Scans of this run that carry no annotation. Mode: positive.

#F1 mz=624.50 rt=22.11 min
    607.451|999
    605.422|785
    603.408|717
    601.389|645
    619.413|622
    615.454|574
    617.451|542
    611.452|512
    608.457|503
    621.416|500
    601.515|458
    606.426|457
    609.463|448
    613.442|418

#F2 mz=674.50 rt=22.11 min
    663.442|999
    651.459|840
    184.074|749
    661.411|601
    664.444|498
    650.445|470
    665.435|466
    672.520|451
    659.420|440
    652.453|406
    662.414|349
    653.430|320
    671.437|286
    669.403|266

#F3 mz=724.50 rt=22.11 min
    184.074|999
    701.556|687
    703.571|392
    702.561|376
    717.520|217
    704.574|189
    716.543|153
    721.494|143
    701.409|136
    706.478|134
    707.481|122
    719.551|111
    185.078|109
    715.459|108

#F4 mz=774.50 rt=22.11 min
    758.569|999
    759.575|579
    184.073|344
    760.581|224
    761.582|90
    757.562|80
    185.077|76
    767.566|61
    737.450|59
    770.519|55
    766.571|54
    756.548|49
    769.550|33
    765.538|32

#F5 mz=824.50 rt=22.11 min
    806.569|999
    820.523|772
    808.588|679
    807.573|572
    804.555|527
    184.073|512
    821.527|435
    805.538|394
    809.580|378
    803.494|336
    822.541|334
    815.542|247
    810.582|237
    813.561|201

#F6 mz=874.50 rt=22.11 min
    870.620|999
    575.504|791
    851.550|761
    874.495|727
    871.620|715
    599.501|568
    601.523|567
    852.553|534
    857.526|500
    853.549|436
    603.532|383
    859.546|379
    858.532|350
    576.507|337

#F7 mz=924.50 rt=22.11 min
    914.638|999
    901.517|713
    902.531|620
    915.643|599
    625.520|509
    911.446|497
    627.535|492
    900.514|343
    912.470|338
    907.531|302
    921.488|302
    924.509|245
    909.557|236
    911.565|222

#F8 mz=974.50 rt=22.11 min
    958.659|999
    959.665|412
    957.657|344
    969.610|334
    523.263|322
    954.638|303
    507.285|286
    961.459|266
    963.462|261
    543.228|260
    964.491|242
    963.606|237
    967.620|236
    527.257|224

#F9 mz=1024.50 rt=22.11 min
    1005.662|999
    1006.659|980
    543.230|980
    577.375|934
    521.415|901
    561.403|843
    1021.712|779
    1002.687|770
    1010.678|751
    1011.531|730
    1018.610|714
    1021.580|650
    1004.130|645
    1016.777|627

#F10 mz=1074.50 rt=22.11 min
    577.378|999
    561.412|775
    1067.609|622
    1065.673|557
    1063.661|556
    578.383|553
    1066.684|535
    543.231|528
    539.427|389
    559.375|389
    557.360|333
    1064.745|320
    1072.612|299
    1055.692|297

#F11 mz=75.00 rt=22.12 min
    59.050|999
    60.045|290
    61.040|169
    69.045|166
    53.003|110
    53.039|83
    70.066|75
    50.015|49
    51.021|48
    72.081|45
    60.079|41
    60.015|33
    52.026|32
    55.055|31

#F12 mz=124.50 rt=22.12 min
    59.050|999
    118.088|993
    65.039|535
    73.067|480
    122.097|427
    107.074|407
    109.012|406
    58.066|399
    106.066|394
    108.083|318
    93.059|316
    91.056|299
    72.081|288
    77.040|269

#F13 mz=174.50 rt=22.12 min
    158.153|999
    149.024|222
    102.092|165
    158.096|137
    93.059|108
    159.158|105
    79.056|101
    170.098|96
    135.106|96
    57.071|87
    156.078|85
    55.055|83
    73.066|80
    152.147|78

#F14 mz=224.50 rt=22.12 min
    205.160|999
    149.024|751
    93.070|702
    163.148|664
    149.097|475
    79.053|449
    107.086|414
    81.070|410
    121.101|389
    67.053|365
    91.053|318
    135.081|289
    217.111|258
    220.185|257

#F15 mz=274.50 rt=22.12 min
    149.023|999
    270.279|778
    271.283|192
    158.155|154
    150.027|123
    81.070|81
    95.085|80
    57.070|79
    251.196|78
    205.086|73
    263.237|72
    71.086|70
    135.116|67
    67.054|67

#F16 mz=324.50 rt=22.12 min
    312.364|999
    313.272|494
    315.246|340
    319.297|331
    270.282|302
    241.181|296
    297.280|284
    121.101|261
    185.120|259
    281.249|223
    304.303|207
    313.366|195
    147.081|189
    307.234|184

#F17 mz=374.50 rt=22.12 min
    149.025|999
    369.353|813
    354.340|720
    265.255|637
    319.299|616
    363.302|601
    357.302|584
    336.329|563
    339.286|554
    372.345|539
    361.294|407
    337.319|355
    95.087|337
    133.095|315

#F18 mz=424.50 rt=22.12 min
    171.139|999
    411.327|303
    405.345|282
    403.353|276
    417.340|243
    387.328|233
    413.339|198
    419.319|184
    389.341|176
    421.337|175
    420.330|169
    401.335|154
    399.327|140
    172.142|136

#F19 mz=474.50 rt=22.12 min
    223.170|999
    447.349|997
    465.368|693
    469.329|603
    431.353|559
    429.341|539
    457.363|483
    449.362|467
    279.233|417
    283.176|396
    463.358|387
    413.343|379
    417.356|377
    448.349|363

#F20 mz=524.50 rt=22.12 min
    501.393|999
    521.418|867
    503.408|844
    522.423|530
    504.412|439
    519.404|415
    502.398|411
    517.386|364
    485.400|328
    391.357|311
    465.373|310
    467.387|299
    483.384|236
    515.374|196

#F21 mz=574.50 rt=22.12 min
    561.413|999
    557.364|500
    521.420|378
    562.417|372
    559.379|354
    279.234|278
    553.393|243
    555.352|239
    563.425|234
    559.465|205
    558.368|191
    560.385|178
    551.374|164
    522.426|160

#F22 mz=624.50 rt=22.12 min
    607.452|999
    605.417|834
    603.407|750
    601.386|749
    615.448|674
    619.432|559
    617.454|547
    609.464|544
    621.416|521
    613.440|501
    608.460|460
    601.512|422
    603.533|417
    611.467|389

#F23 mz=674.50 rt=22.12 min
    663.453|999
    651.457|856
    184.074|760
    650.450|611
    664.457|512
    665.442|479
    661.412|437
    652.450|428
    653.434|385
    672.526|372
    660.431|358
    659.408|336
    667.425|330
    656.474|324

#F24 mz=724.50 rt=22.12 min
    184.073|999
    701.560|714
    703.570|356
    702.563|320
    704.565|191
    707.496|180
    717.500|149
    705.487|148
    185.076|139
    715.452|130
    716.542|126
    714.462|122
    711.481|121
    721.499|118

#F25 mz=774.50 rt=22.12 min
    758.568|999
    759.572|591
    184.072|337
    760.578|234
    761.578|95
    757.561|79
    737.447|70
    766.562|67
    767.559|57
    185.075|56
    756.554|55
    765.535|47
    754.526|44
    770.531|41

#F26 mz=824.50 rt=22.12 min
    806.568|999
    820.525|880
    808.579|754
    807.571|601
    809.581|556
    804.544|519
    821.526|509
    184.072|489
    822.536|380
    805.560|364
    803.490|353
    810.578|281
    815.539|253
    575.501|251

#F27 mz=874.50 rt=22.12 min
    874.499|999
    851.550|980
    870.612|973
    857.521|689
    575.503|660
    852.550|585
    871.599|577
    601.517|518
    853.548|453
    858.529|440
    869.553|430
    599.500|374
    603.536|346
    872.584|345

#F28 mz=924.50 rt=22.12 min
    901.517|999
    914.637|740
    902.523|531
    911.452|495
    924.508|408
    903.533|337
    909.560|302
    900.504|274
    915.633|274
    913.626|264
    625.524|230
    912.455|218
    919.487|199
    905.536|188

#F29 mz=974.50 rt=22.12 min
    959.657|999
    958.674|860
    957.651|860
    523.265|669
    968.603|577
    507.284|567
    963.465|505
    956.629|480
    961.476|437
    953.608|410
    968.163|392
    954.630|389
    961.656|379
    309.282|359

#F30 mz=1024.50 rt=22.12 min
    1002.670|999
    1003.673|791
    1011.584|717
    1000.696|662
    1019.649|654
    561.415|639
    1005.654|536
    521.411|500
    1014.692|477
    1007.643|444
    577.388|432
    1015.558|430
    557.367|411
    578.392|407

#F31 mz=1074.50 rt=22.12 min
    543.234|999
    1062.660|712
    521.419|703
    561.409|677
    1067.643|671
    1059.627|667
    1065.669|597
    1068.653|538
    577.387|472
    1058.667|461
    1066.668|437
    1070.710|410
    1053.576|405
    1072.636|394

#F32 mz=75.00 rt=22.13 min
    59.050|999
    60.045|278
    61.034|234
    69.044|211
    70.065|147
    53.004|117
    53.039|115
    72.081|63
    52.031|48
    58.066|47
    67.051|47
    56.050|45
    55.055|41
    65.038|39

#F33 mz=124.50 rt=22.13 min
    59.048|999
    118.086|834
    72.080|722
    65.039|624
    73.063|553
    122.095|491
    77.038|473
    108.078|451
    91.054|443
    58.065|414
    93.057|395
    109.008|344
    121.086|309
    107.073|290

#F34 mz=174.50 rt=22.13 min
    158.153|999
    149.022|306
    102.090|200
    135.102|128
    159.156|123
    170.096|115
    171.145|99
    158.100|94
    57.069|89
    93.063|84
    172.105|76
    157.087|74
    162.117|74
    131.083|72

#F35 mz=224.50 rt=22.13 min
    205.157|999
    163.146|627
    93.068|600
    149.022|588
    107.084|575
    135.080|383
    149.094|377
    79.053|336
    81.069|327
    121.099|323
    95.084|309
    131.082|307
    206.160|265
    91.053|258

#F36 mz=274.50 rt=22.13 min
    149.023|999
    270.280|711
    271.285|207
    158.155|141
    150.027|127
    57.070|81
    81.070|78
    67.054|72
    95.086|69
    205.084|66
    251.198|64
    135.116|63
    71.086|63
    256.299|59

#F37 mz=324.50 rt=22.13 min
    312.365|999
    297.279|661
    315.252|552
    185.118|342
    313.272|331
    319.297|315
    121.102|305
    241.182|303
    270.281|300
    247.242|280
    265.255|262
    283.235|238
    135.118|238
    313.367|217

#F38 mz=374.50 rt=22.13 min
    149.024|999
    354.340|803
    372.349|788
    319.301|756
    357.297|736
    369.347|705
    339.289|588
    265.256|579
    363.314|566
    336.326|501
    337.318|449
    343.263|398
    361.289|374
    121.102|348

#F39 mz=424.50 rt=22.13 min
    171.138|999
    403.349|332
    405.341|328
    411.327|306
    387.326|276
    417.336|239
    419.320|185
    413.334|168
    389.337|166
    420.329|160
    399.325|148
    391.330|138
    421.342|136
    401.337|135

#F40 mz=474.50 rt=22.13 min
    223.169|999
    447.348|984
    465.365|695
    429.339|508
    431.352|501
    279.232|466
    469.327|442
    449.361|433
    417.351|415
    411.328|410
    457.362|382
    448.353|369
    467.375|367
    433.368|351

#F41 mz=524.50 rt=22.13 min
    501.395|999
    521.420|876
    503.409|798
    522.425|517
    502.399|462
    504.414|442
    519.404|418
    465.374|343
    485.401|343
    517.390|327
    467.390|302
    391.358|297
    483.386|274
    520.411|193

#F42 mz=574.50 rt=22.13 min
    561.412|999
    521.422|510
    557.364|473
    562.417|411
    559.383|350
    553.391|275
    279.234|253
    563.427|226
    558.367|223
    559.467|222
    522.427|214
    555.354|212
    503.410|192
    539.434|185

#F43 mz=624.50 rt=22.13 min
    607.451|999
    605.416|832
    617.418|791
    603.408|744
    601.386|688
    613.440|575
    615.447|554
    609.465|541
    621.414|539
    608.460|523
    619.419|493
    601.512|459
    606.424|397
    604.410|380

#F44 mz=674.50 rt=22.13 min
    663.444|999
    651.453|911
    184.073|908
    664.451|614
    650.448|576
    665.433|557
    659.412|540
    661.421|493
    652.456|445
    653.435|410
    657.445|402
    672.523|358
    671.417|282
    662.418|274

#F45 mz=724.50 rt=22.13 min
    184.073|999
    701.558|747
    703.572|420
    702.561|387
    716.535|207
    704.576|204
    717.510|198
    701.408|160
    715.461|154
    707.479|149
    708.488|146
    720.533|125
    718.535|125
    709.482|112

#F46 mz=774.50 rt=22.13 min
    758.569|999
    759.572|640
    184.073|350
    760.579|263
    185.078|102
    761.585|85
    737.456|77
    766.560|63
    767.558|61
    756.551|58
    757.549|46
    771.531|46
    757.610|41
    765.530|40

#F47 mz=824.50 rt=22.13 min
    806.570|999
    820.525|797
    808.583|701
    807.571|656
    184.074|498
    821.533|497
    804.558|479
    809.589|413
    822.535|390
    805.549|378
    810.584|309
    817.558|272
    575.501|265
    803.490|228

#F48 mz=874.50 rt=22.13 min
    870.615|999
    851.555|966
    575.503|882
    874.495|863
    601.519|758
    857.518|651
    852.551|615
    871.602|580
    599.503|567
    603.533|428
    855.565|394
    576.507|379
    602.519|367
    853.555|336

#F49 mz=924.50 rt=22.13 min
    901.520|999
    914.647|740
    911.441|631
    902.517|609
    924.504|550
    625.515|493
    903.532|457
    921.484|450
    915.630|412
    907.529|371
    627.531|354
    900.509|350
    912.456|311
    909.558|310

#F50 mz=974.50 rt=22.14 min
    957.640|999
    507.277|892
    958.665|863
    961.621|776
    966.651|708
    543.238|701
    954.635|687
    523.262|664
    951.590|653
    964.496|636
    955.653|621
    309.277|608
    962.490|603
    970.571|587

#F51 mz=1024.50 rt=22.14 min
    1001.689|999
    1007.622|950
    577.393|914
    1006.655|859
    521.425|787
    1000.697|706
    1002.687|675
    579.352|647
    543.234|646
    561.419|643
    1021.679|642
    1010.650|640
    562.414|627
    1016.627|548

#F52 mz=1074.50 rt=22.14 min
    577.381|999
    561.406|844
    1063.652|728
    1067.678|650
    521.420|627
    539.428|549
    1065.670|527
    556.452|526
    1066.662|487
    543.232|448
    1057.606|423
    562.417|397
    1072.291|381
    1068.708|326

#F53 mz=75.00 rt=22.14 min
    59.051|999
    60.045|245
    61.032|185
    69.045|184
    53.002|118
    53.039|94
    55.054|63
    51.024|43
    58.068|43
    72.080|31
    70.065|31

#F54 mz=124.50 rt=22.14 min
    118.084|999
    59.048|747
    58.064|654
    122.094|457
    73.065|452
    65.038|391
    77.037|344
    109.009|344
    107.071|339
    108.080|266
    93.056|245
    121.028|220
    91.052|208
    121.083|195

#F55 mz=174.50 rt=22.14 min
    158.155|999
    149.024|166
    135.108|156
    102.090|147
    163.138|124
    170.097|121
    117.065|102
    158.098|99
    93.064|97
    55.054|97
    57.069|96
    159.156|95
    69.069|88
    172.106|86

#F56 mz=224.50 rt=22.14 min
    205.160|999
    163.149|750
    93.071|725
    149.024|474
    107.087|461
    149.096|438
    187.147|430
    135.081|388
    79.055|385
    121.102|340
    67.055|335
    91.055|311
    95.086|297
    81.070|287

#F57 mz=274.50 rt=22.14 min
    149.024|999
    270.280|676
    271.284|208
    158.154|138
    150.027|129
    57.070|91
    81.069|85
    67.055|83
    256.300|81
    95.086|78
    205.085|76
    263.239|74
    135.118|61
    251.201|61

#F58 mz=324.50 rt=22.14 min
    312.363|999
    297.277|459
    241.181|362
    315.251|343
    185.116|305
    270.282|282
    304.299|257
    313.273|245
    313.366|230
    121.101|230
    247.240|208
    307.253|191
    139.112|190
    316.251|186

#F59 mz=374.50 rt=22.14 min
    149.023|999
    372.344|848
    357.298|766
    354.336|753
    363.303|680
    369.354|679
    265.249|513
    361.279|509
    319.296|480
    343.262|474
    339.290|464
    336.329|429
    95.084|408
    121.100|388

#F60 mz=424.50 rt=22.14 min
    171.138|999
    405.348|451
    411.328|448
    403.355|376
    387.327|361
    419.320|313
    413.342|308
    417.337|295
    401.338|237
    389.342|208
    421.331|188
    384.081|186
    404.340|183
    412.331|180

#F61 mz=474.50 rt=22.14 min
    447.348|999
    223.169|953
    465.368|700
    469.329|587
    449.363|476
    429.338|460
    431.351|452
    411.328|404
    457.361|395
    279.232|386
    448.351|376
    463.364|325
    413.341|324
    403.357|315

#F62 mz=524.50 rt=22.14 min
    501.394|999
    521.419|818
    503.408|770
    522.424|520
    502.399|433
    504.413|412
    519.404|383
    465.374|339
    485.400|326
    517.387|318
    391.358|289
    467.387|272
    483.384|219
    505.418|193

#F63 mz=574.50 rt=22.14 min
    561.412|999
    557.363|451
    521.421|401
    562.417|379
    559.380|315
    553.389|279
    279.232|259
    558.367|226
    563.424|214
    559.467|192
    555.352|188
    503.411|171
    560.474|157
    522.426|153

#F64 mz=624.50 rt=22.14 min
    605.419|999
    607.452|949
    601.386|820
    603.407|792
    619.444|630
    615.452|578
    613.439|573
    621.416|564
    609.461|559
    608.458|494
    617.458|461
    606.420|434
    604.410|429
    620.430|413

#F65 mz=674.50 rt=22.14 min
    663.445|999
    651.450|838
    184.073|811
    661.407|610
    664.444|590
    665.443|579
    650.443|515
    652.461|460
    672.498|396
    659.415|380
    653.440|368
    666.438|354
    657.422|344
    667.427|270

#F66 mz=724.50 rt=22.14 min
    184.072|999
    701.553|762
    702.554|364
    703.573|347
    704.554|214
    707.483|182
    716.538|179
    717.454|172
    705.452|151
    713.483|151
    715.460|143
    701.423|120
    718.499|110
    185.073|104

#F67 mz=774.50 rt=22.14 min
    758.570|999
    759.573|575
    184.074|354
    760.581|221
    761.579|79
    757.577|74
    766.562|67
    185.078|62
    737.449|56
    765.538|55
    756.555|55
    770.537|50
    762.578|36
    767.540|32

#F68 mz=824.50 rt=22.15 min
    806.569|999
    820.532|715
    808.589|599
    807.576|513
    809.586|453
    184.075|408
    821.536|398
    804.568|378
    805.563|309
    822.535|288
    575.507|244
    803.495|228
    810.579|225
    817.552|181

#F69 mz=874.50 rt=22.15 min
    575.504|999
    601.520|784
    870.616|662
    851.548|613
    874.491|592
    852.557|541
    871.611|507
    599.506|503
    576.505|444
    603.532|403
    602.524|307
    853.538|291
    857.517|245
    859.542|215

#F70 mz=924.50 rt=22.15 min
    901.516|999
    914.629|807
    911.448|794
    902.513|590
    924.508|491
    900.497|473
    912.446|373
    913.450|345
    903.542|315
    915.630|303
    309.275|268
    298.989|248
    907.519|242
    904.536|234

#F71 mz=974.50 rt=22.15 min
    958.661|999
    309.281|642
    968.612|610
    958.167|607
    963.505|607
    954.635|605
    959.164|594
    953.628|577
    507.277|567
    961.470|564
    956.540|547
    972.631|496
    957.618|478
    959.666|463

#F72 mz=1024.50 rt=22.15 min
    1001.694|999
    599.364|956
    1011.576|839
    1000.643|743
    577.391|733
    1009.623|691
    1007.674|676
    1006.655|674
    1004.639|656
    561.413|627
    1014.595|580
    1015.685|548
    1010.671|527
    1022.635|495

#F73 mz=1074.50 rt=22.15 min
    543.234|999
    1063.630|968
    561.413|901
    1065.679|820
    1070.727|632
    1066.690|597
    1067.680|577
    577.393|561
    1057.602|552
    1068.672|540
    1062.619|539
    1054.689|515
    1051.641|481
    545.247|479

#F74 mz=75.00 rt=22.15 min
    59.048|999
    60.043|301
    69.044|197
    53.000|136
    61.029|124
    53.038|95
    70.063|82
    58.027|81
    51.023|64
    65.039|49
    67.050|41
    59.423|33

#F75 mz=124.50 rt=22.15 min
    118.086|999
    59.049|927
    122.096|593
    58.065|536
    107.074|532
    77.039|531
    108.081|496
    65.038|474
    73.065|468
    91.054|465
    106.065|416
    93.057|333
    121.088|316
    109.011|294

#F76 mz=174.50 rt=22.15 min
    158.153|999
    149.023|171
    102.089|131
    170.094|91
    91.052|88
    135.108|86
    172.106|80
    81.067|78
    162.116|76
    73.063|75
    158.096|75
    149.106|70
    117.061|64
    57.069|63

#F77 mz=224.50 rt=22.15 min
    205.159|999
    93.070|696
    163.148|667
    149.024|521
    107.085|370
    121.101|366
    149.098|333
    135.081|331
    79.055|314
    81.071|310
    220.179|286
    91.055|280
    67.054|258
    131.086|237

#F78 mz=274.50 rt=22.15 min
    149.022|999
    270.277|667
    271.280|166
    81.068|128
    95.085|115
    158.151|114
    57.069|105
    150.025|101
    67.053|100
    263.237|85
    256.299|75
    149.132|69
    135.114|68
    71.084|68

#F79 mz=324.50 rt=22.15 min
    312.360|999
    297.275|668
    315.250|450
    185.117|411
    313.268|351
    241.180|333
    270.277|302
    295.225|271
    319.295|259
    121.098|258
    304.294|201
    139.111|199
    81.069|197
    95.085|193

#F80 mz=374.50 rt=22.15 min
    372.344|999
    149.023|856
    339.288|705
    265.252|674
    354.334|648
    357.289|627
    363.316|620
    369.345|613
    343.265|518
    336.324|514
    319.299|487
    361.275|406
    133.098|398
    95.086|335

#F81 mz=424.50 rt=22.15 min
    171.137|999
    411.326|500
    405.341|471
    403.354|433
    387.323|376
    417.331|332
    413.340|325
    419.321|306
    389.339|256
    401.336|249
    421.335|225
    412.327|217
    393.319|211
    404.339|202

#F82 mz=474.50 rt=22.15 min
    447.346|999
    223.168|909
    465.365|663
    431.349|433
    449.358|412
    469.327|402
    429.339|393
    457.358|387
    279.229|386
    448.351|384
    411.325|352
    403.356|346
    433.363|336
    467.376|332

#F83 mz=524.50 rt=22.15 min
    501.391|999
    521.418|792
    503.405|754
    502.396|471
    522.421|470
    504.411|387
    465.373|359
    519.403|351
    485.397|322
    467.386|294
    517.386|287
    391.356|269
    483.381|212
    505.417|168

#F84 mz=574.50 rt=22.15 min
    561.409|999
    557.358|500
    521.418|428
    562.414|410
    559.378|380
    553.386|341
    279.231|270
    558.364|225
    563.422|223
    522.423|203
    555.348|182
    503.407|168
    559.459|150
    550.626|141

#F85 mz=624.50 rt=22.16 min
    607.449|999
    605.418|976
    603.404|896
    601.388|827
    615.453|746
    609.453|699
    619.407|665
    613.432|594
    617.449|572
    621.412|536
    601.514|517
    606.427|500
    616.402|495
    604.408|491

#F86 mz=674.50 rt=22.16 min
    663.449|999
    651.457|902
    184.073|872
    664.446|582
    650.448|571
    665.437|544
    661.410|457
    653.440|417
    652.463|416
    659.417|403
    667.411|363
    662.410|356
    655.455|314
    657.433|302

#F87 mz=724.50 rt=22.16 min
    184.073|999
    701.563|672
    703.577|370
    702.568|369
    704.574|187
    709.502|170
    705.483|155
    719.560|148
    715.447|141
    721.485|133
    711.512|128
    716.547|127
    713.453|126
    703.462|112

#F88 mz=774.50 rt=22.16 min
    758.568|999
    759.573|610
    184.073|347
    760.577|256
    761.577|90
    737.454|82
    770.534|61
    767.560|60
    756.546|60
    185.077|58
    766.560|57
    772.551|51
    771.524|48
    765.535|47

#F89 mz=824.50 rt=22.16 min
    806.565|999
    820.524|856
    808.580|670
    807.568|611
    804.545|514
    821.527|481
    184.071|432
    809.585|427
    822.534|357
    803.498|333
    805.572|269
    810.569|235
    575.498|232
    815.543|217

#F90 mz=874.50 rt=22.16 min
    851.548|999
    575.500|998
    874.489|982
    601.516|925
    852.550|715
    870.605|657
    857.506|576
    599.501|527
    576.506|479
    603.530|427
    871.606|405
    859.547|403
    602.517|384
    853.559|364

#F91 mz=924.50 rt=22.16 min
    901.510|999
    902.518|523
    911.448|523
    914.626|383
    924.495|334
    900.509|311
    625.514|307
    627.527|301
    913.626|288
    904.583|265
    903.520|258
    912.441|258
    915.648|255
    909.524|252

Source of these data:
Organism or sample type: Homo sapiens
Instrument: TripleTOF 5600+
Study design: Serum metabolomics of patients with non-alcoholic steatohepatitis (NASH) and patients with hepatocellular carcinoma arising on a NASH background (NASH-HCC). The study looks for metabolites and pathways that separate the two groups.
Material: serum
Clinical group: NASH with hepatocellular carcinoma
Method: SWATH positive mode
Dataset: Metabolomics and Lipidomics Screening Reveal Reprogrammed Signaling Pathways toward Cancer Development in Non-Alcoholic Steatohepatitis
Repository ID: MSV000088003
